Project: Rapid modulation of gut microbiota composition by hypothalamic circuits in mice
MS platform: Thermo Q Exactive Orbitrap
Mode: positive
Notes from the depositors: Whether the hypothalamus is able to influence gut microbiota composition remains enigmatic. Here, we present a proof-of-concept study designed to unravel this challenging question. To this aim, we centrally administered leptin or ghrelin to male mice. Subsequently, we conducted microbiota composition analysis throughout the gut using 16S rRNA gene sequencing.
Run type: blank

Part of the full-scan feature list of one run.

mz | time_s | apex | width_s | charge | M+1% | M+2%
110.5215 | 1753 | 1.9e4 | 29 | - | - | -
327.9181 | 1753 | 1.3e4 | 29 | - | - | -
261.1302 | 1753 | 1.1e4 | 26 | - | - | -
291.9987 | 1753 | 1.0e4 | 42 | - | - | -
211.9518 | 1756 | 1.1e5 | 148 | - | - | -
308.8574 | 1756 | 7.5e4 | 87 | - | - | -
183.9853 | 1756 | 3.2e4 | 107 | - | - | -
232.9885 | 1756 | 2.5e4 | 228 | - | - | -
171.9593 | 1756 | 2.2e4 | 39 | - | - | -
224.9958 | 1756 | 1.5e4 | 16 | - | - | -
212.9641 | 1756 | 1.4e4 | 184 | - | - | -
173.0045 | 1756 | 1.4e4 | 39 | - | - | -
360.7820 | 1756 | 1.1e4 | 16 | - | - | -
138.9952 | 1759 | 1.6e5 | 232 | - | - | -
310.8544 | 1759 | 4.4e4 | 110 | - | - | -
83.0677 | 1759 | 4.0e4 | 65 | - | - | -
252.9782 | 1759 | 3.5e4 | 139 | - | - | -
157.0058 | 1759 | 3.2e4 | 187 | - | - | -
212.9858 | 1759 | 3.1e4 | 148 | - | - | -
330.9153 | 1759 | 2.5e4 | 61 | - | - | -
242.8913 | 1759 | 2.0e4 | 29 | - | - | -
341.8524 | 1759 | 2.0e4 | 81 | - | - | -
325.8475 | 1759 | 1.9e4 | 87 | - | - | -
234.9563 | 1759 | 1.6e4 | 19 | - | - | -
254.9786 | 1759 | 1.6e4 | 68 | - | - | -
150.1277 | 1759 | 1.5e4 | 19 | - | - | -
393.8350 | 1759 | 1.4e4 | 16 | - | - | -
225.9197 | 1759 | 1.3e4 | 35 | - | - | -
383.8065 | 1759 | 9.7e3 | 19 | - | - | -
225.9909 | 1759 | 9.5e3 | 39 | - | - | -
60.0447 | 1763 | 3.1e5 | 42 | - | - | -
109.0223 | 1763 | 2.2e4 | 39 | - | - | -
229.9538 | 1763 | 1.6e4 | 55 | - | - | -
385.8041 | 1763 | 1.3e4 | 74 | - | - | -
130.0611 | 1766 | 1.3e5 | 142 | - | - | -
217.9792 | 1766 | 4.5e4 | 220 | - | - | -
353.8291 | 1766 | 2.9e4 | 107 | - | - | -
195.0090 | 1766 | 2.1e4 | 129 | - | - | -
358.7845 | 1766 | 2.0e4 | 48 | - | - | -
277.2005 | 1766 | 1.8e4 | 136 | - | - | -
